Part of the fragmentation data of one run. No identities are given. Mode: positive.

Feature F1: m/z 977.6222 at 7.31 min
质荷比	相对强度
106.0473	3
197.1291	5
213.1240	4
227.1749	3
264.2697	5
341.3026	24
342.3052	10
356.1598	3
366.1421	3
410.2814	4
421.2669	5
434.2988	6
438.6795	4
452.3141	100
453.2425	4
453.3250	12
454.3167	6
461.3046	4
476.3109	4
490.3223	10
493.3391	3
494.3566	10
507.3708	4
508.3122	3
526.3135	10
527.3149	5
532.3661	4
534.3727	3
548.2990	8
572.2904	4
606.5495	3
633.6407	3
648.3852	3
676.4128	4
775.2117	5
961.5607	3

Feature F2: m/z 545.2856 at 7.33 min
质荷比	相对强度
106.0553	5
123.0409	4
137.0497	4
146.9799	9
153.1743	3
155.0229	4
176.9908	9
184.0746	22
207.9960	29
221.1253	4
253.1228	4
267.2739	4
312.1391	4
341.3030	40
342.3090	9
342.3605	4
353.3000	7
363.2743	5
364.2907	5
381.2933	7
405.4955	4
421.2734	4
443.2552	20
444.2641	5
459.2144	7
461.2636	100
462.2695	11
471.2445	3
477.2307	18
487.2786	24
488.2803	5
495.2300	4
504.7749	4
524.3730	5
534.2534	5
536.2514	4

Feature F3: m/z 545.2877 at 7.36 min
质荷比	相对强度
104.1060	6
139.0830	6
146.0603	7
146.9769	13
184.0721	19
189.9879	7
195.0014	11
207.9980	44
215.1516	7
221.1124	7
260.0531	7
267.1211	6
282.0442	6
300.2252	6
301.1479	6
309.1658	6
312.2878	7
341.3037	60
341.4086	7
342.3051	18
353.3068	19
362.2859	6
403.2792	6
443.2512	24
444.2401	7
461.2617	100
463.7838	7
477.2269	24
487.2787	15
488.2788	6
495.2422	16
509.3215	6
509.5096	6
530.2784	8
531.2621	6
543.2583	7

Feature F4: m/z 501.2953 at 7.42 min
质荷比	相对强度
95.0948	1
97.0999	1
120.9656	3
121.0994	1
123.1132	1
129.1009	1
133.0842	1
145.9957	2
146.1827	1
164.0082	2
176.9880	1
195.0016	5
203.1752	2
285.2752	2
293.9393	1
335.2659	1
341.3042	18
342.3084	2
347.2332	1
356.2629	1
361.2745	4
364.9766	2
381.2968	2
382.3001	1
382.9665	1
443.2498	17
444.2662	2
459.2105	2
461.2619	100
461.5327	1
462.2659	10
470.7694	1
477.2305	10
486.2975	1
495.2354	3
498.3465	1

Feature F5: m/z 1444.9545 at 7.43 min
质荷比	相对强度
341.3015	1
464.3097	3
482.3224	100
483.3268	25
484.3304	5
963.6384	39
964.6434	22
965.6470	6
966.6531	1

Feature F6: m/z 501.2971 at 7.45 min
质荷比	相对强度
95.0866	3
99.0423	2
107.0859	4
119.0855	1
120.9786	2
133.0851	2
145.9957	2
146.0176	2
165.0897	3
165.1628	1
175.1140	2
181.1168	1
194.9986	1
221.1122	1
247.2056	2
291.2346	2
308.9458	2
341.3044	9
342.3066	2
359.2078	3
361.2713	11
363.2845	4
381.2875	4
421.2527	1
443.2483	16
444.2514	2
449.5421	2
461.2625	100
461.5108	1
462.2661	4
475.2094	2
477.2274	2
482.2816	2
482.3111	1
495.2394	4
495.5701	2

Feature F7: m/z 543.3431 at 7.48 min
质荷比	相对强度
89.0589	2
104.1064	20
109.0689	2
146.9812	4
167.1073	2
177.1117	2
221.1073	1
255.1007	1
341.2988	2
342.3152	1
343.6600	2
354.6606	1
357.2449	1
363.2795	1
369.1839	1
373.1881	2
433.2754	1
455.2264	1
464.8021	2
477.2347	3
478.2223	2
487.2784	100
487.3843	1
488.2752	8
495.2350	3
500.7876	1
503.8920	1
506.2905	1
506.3190	2
506.3643	3
507.3603	2
513.8138	1
514.8040	1
525.3854	1
534.2508	1
543.3362	6

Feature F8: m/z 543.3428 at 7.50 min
质荷比	相对强度
104.1070	48
129.1012	4
146.9821	10
155.0097	5
169.0828	5
179.1002	5
184.0725	7
185.1405	4
188.0988	4
192.0671	5
195.1177	10
197.1143	4
204.0814	4
230.1629	4
237.0822	5
240.1053	4
265.2686	7
285.1251	4
285.1792	4
299.1872	6
339.1047	5
341.2996	7
366.1369	4
426.8123	4
451.2637	4
459.2146	4
459.7835	4
484.1629	4
486.3571	4
487.2793	100
488.2737	14
494.8532	5
514.3171	7
536.3530	4
541.3347	9
543.3364	6

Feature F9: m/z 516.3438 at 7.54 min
质荷比	相对强度
98.9862	17
107.0898	4
109.1009	5
121.0972	5
127.0392	5
136.9301	5
151.1516	4
155.0115	16
166.1594	5
179.0924	5
184.0730	4
185.1295	4
202.1026	5
237.1270	6
269.1332	6
285.2821	4
291.1629	6
298.2693	5
311.3013	4
312.1773	5
323.1472	5
340.6863	4
341.3042	100
342.3066	53
343.3049	16
344.2314	4
344.3319	25
346.3532	7
362.3375	10
363.3399	4
365.1883	5
443.3436	5
459.2365	4
481.2785	4
499.3383	5
516.3413	11

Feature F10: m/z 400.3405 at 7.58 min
质荷比	相对强度
84.0826	4
85.0290	100
86.0311	2
87.0308	5
93.0800	2
95.0818	2
95.0915	4
96.0949	2
98.0980	2
98.9876	3
102.1131	2
109.1012	6
110.1042	3
116.0689	2
123.1137	2
129.0778	4
134.0616	3
139.0711	2
144.1031	26
144.1274	2
145.1020	5
155.1756	2
163.1159	2
173.1564	2
179.0676	2
184.0814	2
239.2357	4
257.2522	2
283.2579	5
286.1824	2
319.2008	2
341.2654	16
342.2726	2
361.7419	2
398.1830	2
400.3383	52

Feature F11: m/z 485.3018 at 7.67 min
质荷比	相对强度
95.0843	2
113.0909	2
120.9663	3
123.0759	2
142.0260	2
145.9963	4
176.9906	19
192.9532	2
195.0013	2
210.9718	3
216.8919	1
228.9791	3
246.9849	2
294.3130	12
296.3197	2
312.3255	3
313.3354	2
341.2979	3
342.3068	2
346.9663	2
347.2874	3
364.9679	3
365.2973	4
412.2110	1
427.2592	10
430.2350	2
445.2650	100
446.2722	6
448.2491	2
448.3036	2
461.2302	7
462.2281	3
465.2163	2
466.3395	2
479.2498	2
485.3013	2

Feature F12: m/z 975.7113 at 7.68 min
质荷比	相对强度
86.0940	1
104.1068	8
149.1329	1
251.1250	1
264.2663	3
368.3258	1
466.3300	6
508.3741	100
509.3770	31
510.2928	2
510.3898	86
511.2953	1
511.3945	33
511.5411	1
512.3928	8
612.6134	1
629.6053	2
630.6094	1
631.6221	2
700.3976	1
831.5491	1
882.4545	1
954.7270	2

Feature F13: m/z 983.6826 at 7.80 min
质荷比	相对强度
138.0521	9
169.0991	7
184.0739	6
186.1627	6
199.1566	9
226.1125	6
242.1518	6
260.1107	10
264.2717	5
272.1688	5
292.2401	6
320.3319	18
322.3411	8
338.3388	6
350.2407	7
383.2886	7
385.1801	5
389.1878	6
396.2612	7
401.2141	6
407.2054	5
467.2229	8
471.1833	6
474.3390	11
492.3414	100
493.3424	42
494.3497	15
514.3309	8
606.2946	7
612.4040	8
630.6135	6
644.7375	5
717.3707	6
725.5558	5
846.4577	5
852.7520	6

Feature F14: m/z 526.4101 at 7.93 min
质荷比	相对强度
88.0403	6
99.0808	2
102.0920	12
104.1076	8
123.1172	8
124.1198	4
133.0496	2
133.0836	5
135.0759	2
173.0191	7
174.1401	4
184.0737	18
209.0803	5
249.2451	2
255.2293	42
256.2359	7
272.2471	3
283.2560	4
285.1769	2
290.1769	3
299.1418	3
312.2400	4
312.2897	100
313.2927	21
314.2937	3
321.1755	3
326.2637	2
327.2020	5
338.3020	5
339.2898	3
341.3077	21
346.1552	3
354.3002	4
387.2924	3
482.2105	2
526.4140	4

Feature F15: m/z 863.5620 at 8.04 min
质荷比	相对强度
113.0580	3
121.1034	3
123.1116	3
125.1329	3
129.0983	4
137.1311	3
168.0662	4
184.0725	34
186.0745	3
197.1133	3
226.1122	3
264.2676	21
265.2633	6
266.2527	3
266.2794	3
267.2726	3
339.2869	4
341.3016	6
343.3232	4
361.2857	3
370.0289	3
378.3945	3
451.1904	5
460.2683	4
467.2675	3
502.4964	4
520.5062	20
521.5055	10
540.5421	4
601.5235	8
603.5322	100
604.5342	38
605.5484	35
606.5524	8
607.5549	4
845.6031	4

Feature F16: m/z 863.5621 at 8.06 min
质荷比	相对强度
81.0699	6
95.0884	4
109.0968	4
111.0416	4
175.1548	4
184.0739	34
185.0725	10
203.1835	4
208.1094	4
245.2264	6
256.2281	4
262.0409	4
263.2389	6
264.2692	13
264.3292	4
265.2483	4
282.2755	5
287.1411	4
362.2721	4
387.2859	5
389.3140	4
502.4975	9
503.4841	4
520.5135	23
521.5125	15
602.5242	7
603.5308	100
604.5397	46
605.5469	27
606.5466	24
689.4267	5
715.4279	6
844.6188	6
846.7218	4
859.5312	4
860.5562	4

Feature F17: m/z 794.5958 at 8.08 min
质荷比	相对强度
97.1025	2
125.0009	3
125.1335	1
135.1172	2
138.0521	2
146.9819	3
184.0728	100
185.0771	10
186.0729	5
204.0867	1
265.2535	5
266.2526	2
267.2674	3
339.2953	1
340.2939	2
341.3063	4
342.3114	2
343.3165	1
352.2857	4
353.2852	2
354.2949	2
387.3044	1
589.5540	1
604.5349	2
605.5510	42
606.5538	44
607.5523	20
608.5574	3
653.5523	5
654.5494	2
655.5604	2
735.5274	3
736.5445	2
790.6241	1
792.5898	1
794.6050	2

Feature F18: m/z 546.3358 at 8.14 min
质荷比	相对强度
86.0992	2
99.0460	2
126.1300	2
135.1130	2
138.0480	2
155.0093	2
166.0644	2
184.0815	2
225.1515	2
241.1225	2
261.2384	2
263.0481	10
264.0464	5
274.0951	2
280.2376	2
284.2629	2
288.2531	2
319.1092	41
319.1787	2
320.1151	4
359.3634	2
372.3620	5
375.1721	100
376.1753	20
389.2218	2
390.3713	5
391.3730	3
393.1776	3
419.1796	2
431.2284	27
432.2356	6
470.3416	4
487.2820	6
488.3015	3
489.3152	2
509.2813	2

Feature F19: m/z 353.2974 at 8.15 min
质荷比	相对强度
86.0948	7
95.0835	6
123.0813	6
141.0899	5
179.0994	4
184.0719	100
193.0332	4
195.0646	4
223.0906	5
241.0974	7
262.2544	11
263.2584	4
264.2717	13
266.2781	4
280.1624	5
283.2632	5
351.1439	4

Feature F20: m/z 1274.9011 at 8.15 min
质荷比	相对强度
168.0932	3
184.0730	19
185.0793	3
338.2752	3
366.1392	5
448.3606	2
480.2978	2
512.3378	3
573.3049	2
605.5477	7
605.6053	4
606.5462	3
607.5527	2
628.5280	3
770.6046	2
784.5846	5
785.6105	4
785.6653	4
786.6059	4
786.6475	3
787.6465	4
788.6150	100
788.7576	3
789.5402	3
789.6184	56
790.5390	5
790.5921	6
790.6451	5
791.6456	4
800.3331	2
803.6831	2
810.6147	4
812.5795	2
833.6317	3
856.6907	2
872.6653	2

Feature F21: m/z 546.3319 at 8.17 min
质荷比	相对强度
96.0832	3
98.9866	3
104.1036	2
107.1100	2
109.1026	2
140.1494	2
163.1509	3
173.1315	2
181.1762	2
183.1149	3
184.0704	3
196.0993	2
198.0493	2
203.1760	2
252.2657	2
257.2195	3
261.2126	2
263.0456	7
265.2740	3
319.1090	41
320.1143	11
337.1205	2
338.1218	3
372.3654	10
375.1721	100
376.1744	26
377.1723	3
390.3649	4
391.3717	3
431.2311	13
432.2354	5
471.3479	2
487.2910	9
488.3069	4
528.3631	3
544.3723	3

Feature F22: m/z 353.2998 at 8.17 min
质荷比	相对强度
97.1025	6
99.0425	5
109.0975	6
123.1195	6
124.9976	9
184.0742	100
185.0785	6
185.1637	7
187.0222	5
203.1816	6
205.0798	5
205.1579	7
214.0916	6
221.1170	4
221.1854	5
264.2646	13
265.2762	4
266.2905	6
279.2851	6
293.1353	6
324.3129	6
340.3225	4
351.1817	8

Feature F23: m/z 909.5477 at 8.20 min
质荷比	相对强度
184.0733	71
185.0783	8
249.1129	8
261.0343	6
281.1880	6
283.0201	34
337.1758	6
339.2905	6
341.2959	7
413.1794	8
419.3121	7
421.1719	6
421.2413	10
509.2573	10
509.3672	6
538.2770	7
627.5302	22
628.5505	11
629.5463	33
630.5485	20
631.5626	8
632.5727	6
634.8906	8
649.5118	15
653.5462	23
654.5700	7
664.4779	7
676.8588	7
788.5978	9
792.4581	7
860.1187	8
898.8655	6
906.5138	9
906.7278	29
907.7300	44
909.5403	100

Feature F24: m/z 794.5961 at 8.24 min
质荷比	相对强度
109.1033	1
111.1157	1
138.0550	2
146.9810	3
168.0696	1
184.0727	100
185.0757	12
186.0775	4
204.0840	2
264.2677	1
265.2495	4
266.2536	2
267.2637	2
339.2881	4
340.2896	2
341.3028	2
342.3088	2
352.2812	3
354.2988	2
366.1408	3
422.2686	1
509.2715	2
589.5565	1
605.5460	39
606.5502	32
607.5539	14
653.5552	4
654.5541	1
655.5620	2
733.5145	2
735.5301	6
736.5250	3
737.5462	3
790.6170	2
792.5845	1
794.5966	7

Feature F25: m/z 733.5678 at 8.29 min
质荷比	相对强度
95.0905	1
135.1155	1
184.0730	100
185.0742	6
247.2429	1
265.2453	2
294.3140	2
307.3007	3
308.3000	2
338.2794	3
339.2888	25
340.2926	10
341.2969	3
392.2923	4
393.2944	1
589.5556	5
590.5497	4
591.5645	5
592.5755	4

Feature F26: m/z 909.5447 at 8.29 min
质荷比	相对强度
91.0531	4
105.0677	4
120.0801	6
163.0764	4
169.0248	5
184.0737	100
185.0775	6
186.0768	3
203.1781	3
264.2680	4
283.0192	59
341.3059	4
358.1519	4
471.2718	4
482.7589	4
536.3269	4
584.5684	4
627.5353	10
628.5298	9
629.5488	13
630.5424	6
631.5631	8
649.5184	9
650.5189	9
655.5580	3
667.5279	4
668.5261	3
685.4250	4
776.9080	4
789.6163	3
789.6661	3
804.7294	3
905.7167	11
906.7326	17
907.7554	8
909.5387	36

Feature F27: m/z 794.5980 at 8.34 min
质荷比	相对强度
125.0002	3
138.0535	1
168.0663	4
169.0724	1
184.0727	100
185.0768	8
186.0796	4
204.0870	3
265.2527	2
267.2703	1
339.2894	1
340.2920	2
341.3058	2
343.3083	1
353.2833	1
361.2736	2
366.1399	3
520.4985	1
604.5436	1
605.5504	27
606.5502	27
607.5595	10
608.5682	1
653.5441	4
654.5534	1
655.5739	1
735.5273	3
736.5392	1
790.6227	4
791.6265	1
792.5977	2
794.5967	4

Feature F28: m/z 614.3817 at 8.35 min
质荷比	相对强度
85.0252	4
98.0700	4
109.0290	4
123.0853	6
126.0560	12
127.0406	4
127.0584	4
137.0580	4
138.0548	90
139.0626	12
144.0641	13
168.0667	46
186.0767	21
187.0789	7
204.0888	41
209.1109	8
221.0840	4
225.1102	5
264.2680	100
264.3268	6
265.2720	29
282.2782	11
307.1597	4
366.1396	24
367.1615	6
371.1717	4
443.2110	5
490.5012	5
502.5034	25
503.5049	10
504.5166	13
520.5069	48
521.5094	22
522.5298	5
526.4354	4
539.5268	4

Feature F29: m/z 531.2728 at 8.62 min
质荷比	相对强度
104.1093	7
109.0615	4
111.0405	6
113.0558	4
119.0847	100
119.1103	5
120.0886	9
125.0190	3
127.0719	5
133.0648	16
135.0785	7
136.1164	6
139.0726	5
140.1153	5
151.0732	4
173.1040	5
179.0727	6
179.0990	5
186.0706	5
193.0780	5
203.0986	4
207.0634	4
242.1626	5
263.1347	6
264.2672	12
268.1273	4
277.1030	4
323.1394	3
326.3033	5
343.3085	5
389.2243	5
389.3057	4
469.3324	4
485.3981	3
503.2155	4
520.5172	4

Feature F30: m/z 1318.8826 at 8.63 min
质荷比	相对强度
146.9792	2
184.0729	22
185.0729	3
366.1376	6
375.1784	2
448.3303	2
509.3312	1
520.3846	2
564.4442	4
681.5172	1
720.6219	1
746.6020	2
755.5298	2
758.5535	1
772.5952	2
772.6316	2
784.5737	4
784.8744	1
785.6418	2
786.6489	2
787.6536	4
788.6132	100
788.8294	2
789.6179	49
790.6328	15
791.6115	3
794.6276	2
802.5385	2
814.6200	3
814.7297	2
830.6738	1
846.6578	3
854.6818	2
856.7058	3
860.5800	2
1315.3698	2

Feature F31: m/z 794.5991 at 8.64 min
质荷比	相对强度
95.0863	1
111.1210	1
146.9823	2
184.0727	100
185.0762	9
186.0755	3
264.2711	1
265.2532	2
267.2630	1
339.2857	1
352.2790	2
520.5057	2
589.5533	2
590.5536	1
605.5497	26
606.5522	25
607.5543	9
608.5536	1
653.5480	3
654.5438	1
655.5684	2
735.5269	7
736.5350	3
737.5487	2
790.6313	3
791.6265	1
794.6009	6

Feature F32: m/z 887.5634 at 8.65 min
质荷比	相对强度
97.0671	6
109.1006	6
109.1141	4
113.1339	4
119.0853	5
123.0400	4
129.0710	5
171.1236	3
184.0733	43
184.1306	3
187.1430	4
203.1790	5
220.2137	4
229.1015	4
246.2341	3
264.2668	21
270.2249	4
282.2768	5
283.0217	9
341.3042	36
342.3021	6
530.5162	3
532.2640	3
548.5289	14
549.5456	8
627.5333	100
628.5345	57
629.5515	55
630.5522	25
631.5621	7
843.5296	3
872.6482	6
873.6661	6
884.7438	6
885.5364	5
887.5689	4

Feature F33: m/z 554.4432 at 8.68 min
质荷比	相对强度
96.0896	3
102.0931	7
116.0433	10
123.0832	4
123.1161	3
137.1327	5
151.1098	4
165.1619	3
177.0810	3
191.1724	3
211.1480	3
213.0209	3
223.0850	4
223.2149	3
263.1818	3
278.2835	3
283.2626	49
284.2668	11
295.1633	4
297.1431	3
311.2887	3
340.3191	100
341.3231	22
342.3356	4
366.3396	6
367.3404	5
380.2533	3
444.3444	3
523.3969	3
534.2696	3
551.3799	3
554.4443	13

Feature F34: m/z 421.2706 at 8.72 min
质荷比	相对强度
96.0869	9
102.0902	13
109.1015	14
117.1138	8
119.0873	8
125.0926	5
137.1274	6
145.0997	12
149.0260	11
151.1453	9
155.0113	24
164.0255	8
166.1008	10
171.1435	8
175.0017	5
177.0715	9
184.0672	10
231.1389	6
234.9403	7
242.1160	5
283.2613	13
312.2826	4
321.2342	7
322.2955	5
333.2182	5
334.2116	7
339.2646	7
340.3217	100
341.3213	16
355.1801	6
361.2631	5
363.1707	6
375.2533	5
419.3160	6

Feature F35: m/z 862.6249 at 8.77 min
质荷比	相对强度
95.0685	4
121.0973	4
124.9966	3
168.0724	4
184.0734	100
185.0732	13
264.2683	16
266.2520	4
277.1524	4
302.3020	4
339.2834	5
361.2650	4
387.2893	7
408.7521	5
451.3449	4
504.5151	4
520.5034	15
521.5048	14
522.5143	4
545.2081	4
565.3331	4
591.5309	4
603.5319	30
603.5922	5
604.5439	16
605.5568	11
606.5460	4
676.5261	4
689.4396	5
690.0067	5
845.6370	4
857.7197	5
858.7322	7
859.7161	8
860.6066	7
862.6248	7

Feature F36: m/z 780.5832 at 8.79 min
质荷比	相对强度
91.0551	2
121.1010	2
125.0007	3
146.9805	9
184.0726	100
185.0745	7
186.0806	2
294.3131	2
307.2974	4
333.3167	3
335.3258	2
337.2762	10
339.2854	4
361.2712	20
362.2736	4
363.2843	4
364.2921	2
385.2697	4
386.2758	2
387.2889	11
388.2917	5
389.3037	17
390.2719	3
390.3092	5
392.2920	4
418.3082	2
579.5319	2
597.4956	4
598.4912	3
601.5216	2
637.5504	4
639.5689	7
640.5744	4
641.5808	4
721.4749	3
723.5168	2

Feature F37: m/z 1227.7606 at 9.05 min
质荷比	相对强度
138.0533	6
168.0668	11
184.0711	7
186.0808	2
204.0844	17
264.2716	2
330.3011	2
363.3015	1
366.1378	100
366.1977	3
367.1454	19
368.1451	6
520.5067	8
521.5132	3
528.1835	5
529.1910	2
539.5199	3
682.5566	5
683.5588	2
690.2408	3
701.5842	2
758.5679	4
759.5577	2
762.6024	2
768.5774	2
788.6216	2
796.5950	2
798.6235	2
810.5891	2
811.5999	2
812.5895	2
844.6105	3
846.5890	1
846.6425	2
1209.7587	3
1210.7443	2

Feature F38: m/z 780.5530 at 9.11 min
质荷比	相对强度
86.0962	2
95.0838	2
133.0997	1
146.9809	15
164.9915	1
184.0728	100
185.0754	3
186.0790	1
203.1764	2
337.2709	6
339.2869	3
361.2720	10
362.2775	2
363.2894	4
385.2704	1
387.2887	4
388.2911	2
389.3044	9
390.3055	2
392.2862	2
418.3062	1
419.3170	1
420.3191	2
575.5006	6
576.5073	3
597.4839	15
598.4870	6
599.4921	1
637.5513	2
639.5659	3
640.5730	2
641.5859	4
642.5965	1
721.4745	13
722.4846	5
780.5505	21

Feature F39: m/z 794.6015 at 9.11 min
质荷比	相对强度
86.0969	1
146.9802	2
184.0726	100
185.0754	12
186.0774	4
265.2517	2
267.2700	1
339.2881	1
352.2859	1
589.5558	3
590.5608	1
605.5497	20
606.5500	17
607.5563	8
611.5377	2
653.5473	2
655.5669	3
735.5284	11
736.5308	5
737.5377	5
738.5472	2
790.6242	4
791.6271	2
792.5945	3
794.6002	12

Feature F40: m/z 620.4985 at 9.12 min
质荷比	相对强度
103.0363	7
104.1068	100
105.1129	9
123.0703	7
123.1177	9
124.9987	6
131.0648	5
137.0547	5
145.0519	9
146.9779	7
147.1143	9
154.0960	6
166.0643	7
183.1015	5
184.0719	54
185.0717	8
229.0786	6
255.2904	6
264.2616	8
266.1372	6
282.0998	9
306.2188	10
309.1658	6
319.2571	5
350.1735	6
389.2332	6
416.3105	6
435.3639	7
437.1982	6
536.5432	6
557.4145	7
558.3981	9
561.4816	6
617.4702	7
617.5175	6
620.4949	87

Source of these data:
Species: Homo sapiens
Instrument: maXis
This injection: method: Bruker maXis Impact II, C18 reversed-phase LC-MS/MS; material: sputum; extract: ethyl acetate and methanol; clinical group: cystic fibrosis
Title: Longitudinal CF Sputum Samples
Tags: Cystic Fibrosis
